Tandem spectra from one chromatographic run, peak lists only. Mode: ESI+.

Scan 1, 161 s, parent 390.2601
pk 89.059 378, pk 133.085 391, pk 177.112 231, pk 221.139 53, pk 283.175 44, pk 327.203 37, pk 371.227 999, pk 372.232 252, pk 373.233 59, pk 388.254 161

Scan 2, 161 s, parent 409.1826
pk 349.178 102, pk 407.186 999, pk 409.184 916

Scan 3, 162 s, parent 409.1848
pk 349.185 152, pk 407.189 999, pk 409.184 250

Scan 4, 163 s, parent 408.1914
pk 136.077 52, pk 189.040 30, pk 189.074 28, pk 203.089 31, pk 241.115 28, pk 279.096 34, pk 280.155 28, pk 300.135 39, pk 303.303 30, pk 310.087 33, pk 322.096 30, pk 330.016 29, pk 349.183 568, pk 350.190 94, pk 387.702 33, pk 397.667 41, pk 406.268 30, pk 408.192 999

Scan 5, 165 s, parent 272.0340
pk 92.049 118, pk 108.044 187, pk 116.028 55, pk 156.011 999, pk 157.014 66, pk 158.005 49, pk 272.034 56

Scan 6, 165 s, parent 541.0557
pk 156.011 446, pk 157.014 35, pk 271.030 999, pk 272.033 142, pk 273.025 69

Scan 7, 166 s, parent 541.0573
pk 116.027 34, pk 156.011 451, pk 271.032 999, pk 272.033 182, pk 273.023 50

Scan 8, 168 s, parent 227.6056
pk 89.062 32, pk 100.988 32, pk 117.040 36, pk 119.004 42, pk 126.043 163, pk 130.068 34, pk 131.086 72, pk 139.052 299, pk 144.002 34, pk 145.015 167, pk 148.057 70, pk 152.061 116, pk 157.081 35, pk 161.063 413, pk 163.029 352, pk 164.048 41, pk 174.072 99, pk 181.037 195, pk 182.067 34, pk 183.078 466, pk 187.001 32, pk 189.044 264, pk 204.967 46, pk 205.036 80, pk 205.091 999, pk 207.052 358, pk 224.026 41, pk 225.060 62

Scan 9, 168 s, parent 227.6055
pk 89.059 55, pk 114.970 60, pk 135.013 55, pk 139.052 241, pk 145.017 206, pk 149.009 62, pk 161.013 79, pk 161.045 95, pk 161.066 509, pk 163.025 148, pk 182.801 148, pk 183.080 999, pk 184.981 86, pk 186.958 132, pk 189.044 247, pk 189.075 65, pk 190.053 58, pk 205.091 497, pk 207.054 463, pk 207.080 88, pk 208.060 53, pk 210.122 55, pk 215.051 83, pk 220.059 60, pk 225.062 51

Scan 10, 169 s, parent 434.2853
pk 89.060 349, pk 133.085 385, pk 177.112 181, pk 221.139 58, pk 371.227 31, pk 415.254 999, pk 416.257 229, pk 417.260 51, pk 432.281 334

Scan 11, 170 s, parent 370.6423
pk 86.060 550, pk 89.061 469, pk 132.066 326, pk 133.072 316, pk 137.050 347, pk 139.063 459, pk 143.079 296, pk 149.976 296, pk 153.083 479, pk 163.067 826, pk 191.093 387, pk 205.145 418, pk 223.111 530, pk 225.097 398, pk 247.936 316, pk 252.113 999, pk 253.093 306, pk 274.183 336, pk 282.129 377, pk 288.702 387, pk 313.135 428, pk 326.169 459, pk 327.201 306, pk 328.125 765, pk 329.131 326, pk 333.370 326, pk 334.137 347, pk 335.686 377, pk 348.008 520, pk 349.001 316, pk 355.201 530, pk 357.150 438, pk 360.118 816, pk 361.141 387, pk 363.682 326, pk 369.121 336

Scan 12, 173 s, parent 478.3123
pk 89.060 422, pk 133.086 483, pk 134.089 34, pk 177.112 227, pk 221.138 76, pk 265.165 37, pk 415.253 34, pk 459.280 999, pk 460.284 242, pk 461.287 48, pk 476.306 509, pk 478.312 39

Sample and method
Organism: Homo sapiens
MS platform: maXis
Study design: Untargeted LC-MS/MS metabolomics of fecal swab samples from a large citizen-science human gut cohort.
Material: feces
Clinical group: unhealthy (not otherwise specified)
Extract: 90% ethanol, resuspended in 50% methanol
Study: AmericanGut3K dataset
Accession: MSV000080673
